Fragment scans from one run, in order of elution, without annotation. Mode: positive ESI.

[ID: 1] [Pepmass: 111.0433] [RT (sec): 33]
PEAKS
m_z 87.000 | intensity 600
m_z 96.004 | intensity 512
m_z 105.003 | intensity 351
m_z 106.015 | intensity 483
m_z 111.043 | intensity 10000

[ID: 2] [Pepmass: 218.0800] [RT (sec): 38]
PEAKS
m_z 96.039 | intensity 324
m_z 97.005 | intensity 353
m_z 142.967 | intensity 471
m_z 144.071 | intensity 427
m_z 145.065 | intensity 324
m_z 149.060 | intensity 457
m_z 152.997 | intensity 339
m_z 157.012 | intensity 324
m_z 173.046 | intensity 574
m_z 173.079 | intensity 339
m_z 175.060 | intensity 353
m_z 177.006 | intensity 339
m_z 181.953 | intensity 412
m_z 182.059 | intensity 383
m_z 189.020 | intensity 383
m_z 190.085 | intensity 398
m_z 201.075 | intensity 530
m_z 218.081 | intensity 10000

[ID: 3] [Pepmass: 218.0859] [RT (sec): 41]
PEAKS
m_z 84.960 | intensity 6176
m_z 95.059 | intensity 7941
m_z 97.027 | intensity 9412
m_z 105.034 | intensity 5000
m_z 118.942 | intensity 6765
m_z 123.045 | intensity 6765
m_z 134.992 | intensity 6765
m_z 143.074 | intensity 7059
m_z 156.074 | intensity 7353
m_z 171.075 | intensity 5294
m_z 177.007 | intensity 6765
m_z 178.038 | intensity 10000
m_z 184.967 | intensity 7059
m_z 189.040 | intensity 7353
m_z 200.124 | intensity 7647
m_z 207.042 | intensity 8235
m_z 211.057 | intensity 6176

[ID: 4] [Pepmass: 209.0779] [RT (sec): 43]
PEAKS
m_z 119.071 | intensity 461
m_z 143.990 | intensity 787
m_z 149.060 | intensity 576
m_z 150.972 | intensity 652
m_z 155.028 | intensity 499
m_z 163.031 | intensity 576
m_z 164.118 | intensity 595
m_z 165.035 | intensity 652
m_z 177.007 | intensity 461
m_z 177.030 | intensity 614
m_z 177.049 | intensity 672
m_z 187.006 | intensity 557
m_z 188.067 | intensity 768
m_z 192.102 | intensity 710
m_z 195.057 | intensity 614
m_z 198.092 | intensity 595
m_z 206.062 | intensity 595
m_z 209.078 | intensity 10000

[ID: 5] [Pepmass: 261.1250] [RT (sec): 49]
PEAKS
m_z 96.044 | intensity 2233
m_z 151.000 | intensity 1071
m_z 152.049 | intensity 948
m_z 164.919 | intensity 612
m_z 167.069 | intensity 6543
m_z 167.129 | intensity 795
m_z 168.075 | intensity 703
m_z 183.102 | intensity 826
m_z 191.953 | intensity 520
m_z 219.052 | intensity 581
m_z 220.919 | intensity 551
m_z 227.070 | intensity 703
m_z 233.074 | intensity 551
m_z 261.129 | intensity 10000

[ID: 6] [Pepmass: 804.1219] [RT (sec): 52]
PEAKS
m_z 143.111 | intensity 433
m_z 181.080 | intensity 1820
m_z 182.087 | intensity 416
m_z 183.100 | intensity 10000
m_z 184.106 | intensity 1127
m_z 341.190 | intensity 399
m_z 370.999 | intensity 399
m_z 422.933 | intensity 485
m_z 428.793 | intensity 503
m_z 475.327 | intensity 416
m_z 488.513 | intensity 520
m_z 550.878 | intensity 399
m_z 580.500 | intensity 555
m_z 589.658 | intensity 468
m_z 617.921 | intensity 416
m_z 644.018 | intensity 1265
m_z 666.023 | intensity 537
m_z 685.488 | intensity 451

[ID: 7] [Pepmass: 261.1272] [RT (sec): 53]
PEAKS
m_z 113.051 | intensity 652
m_z 140.992 | intensity 453
m_z 154.053 | intensity 850
m_z 167.070 | intensity 7280
m_z 171.070 | intensity 595
m_z 175.115 | intensity 878
m_z 176.077 | intensity 991
m_z 181.094 | intensity 482
m_z 183.114 | intensity 878
m_z 188.988 | intensity 538
m_z 196.972 | intensity 453
m_z 203.013 | intensity 822
m_z 207.032 | intensity 453
m_z 227.088 | intensity 538
m_z 233.069 | intensity 708
m_z 238.909 | intensity 652
m_z 243.122 | intensity 538
m_z 261.129 | intensity 10000

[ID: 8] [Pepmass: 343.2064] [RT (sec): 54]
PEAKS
m_z 105.016 | intensity 529
m_z 157.082 | intensity 555
m_z 163.081 | intensity 609
m_z 168.068 | intensity 847
m_z 168.939 | intensity 635
m_z 173.010 | intensity 529
m_z 181.083 | intensity 1349
m_z 183.098 | intensity 10000
m_z 184.102 | intensity 1825
m_z 193.081 | intensity 529
m_z 210.048 | intensity 714
m_z 210.887 | intensity 529
m_z 225.169 | intensity 476
m_z 246.135 | intensity 635
m_z 263.084 | intensity 873
m_z 278.973 | intensity 926
m_z 295.878 | intensity 503
m_z 321.830 | intensity 503

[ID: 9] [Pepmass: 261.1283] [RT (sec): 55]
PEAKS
m_z 96.044 | intensity 1039
m_z 167.070 | intensity 2191
m_z 186.047 | intensity 478
m_z 187.027 | intensity 478
m_z 215.052 | intensity 450
m_z 232.116 | intensity 478
m_z 234.996 | intensity 506
m_z 235.045 | intensity 450
m_z 237.065 | intensity 1208
m_z 244.038 | intensity 703
m_z 249.296 | intensity 450
m_z 261.130 | intensity 10000

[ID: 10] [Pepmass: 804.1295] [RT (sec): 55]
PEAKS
m_z 181.083 | intensity 2242
m_z 183.099 | intensity 10000
m_z 184.101 | intensity 1267
m_z 204.066 | intensity 580
m_z 255.117 | intensity 580
m_z 284.163 | intensity 528
m_z 296.852 | intensity 580
m_z 388.444 | intensity 607
m_z 462.748 | intensity 528
m_z 624.359 | intensity 554
m_z 625.442 | intensity 792
m_z 643.964 | intensity 634
m_z 644.006 | intensity 1108
m_z 654.419 | intensity 528
m_z 666.002 | intensity 686
m_z 691.688 | intensity 528
m_z 692.917 | intensity 580
m_z 720.957 | intensity 528

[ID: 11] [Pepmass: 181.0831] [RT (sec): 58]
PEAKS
m_z 74.952 | intensity 452
m_z 97.065 | intensity 362
m_z 113.963 | intensity 416
m_z 120.980 | intensity 434
m_z 131.979 | intensity 344
m_z 141.957 | intensity 1428
m_z 149.002 | intensity 416
m_z 157.977 | intensity 651
m_z 159.968 | intensity 904
m_z 163.077 | intensity 687
m_z 165.086 | intensity 326
m_z 166.059 | intensity 579
m_z 167.031 | intensity 723
m_z 170.020 | intensity 452
m_z 181.082 | intensity 10000

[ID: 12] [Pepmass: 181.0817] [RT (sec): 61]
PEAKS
m_z 90.949 | intensity 398
m_z 106.067 | intensity 378
m_z 106.994 | intensity 517
m_z 124.040 | intensity 576
m_z 136.087 | intensity 318
m_z 152.071 | intensity 636
m_z 159.969 | intensity 398
m_z 161.110 | intensity 358
m_z 169.051 | intensity 457
m_z 181.084 | intensity 10000
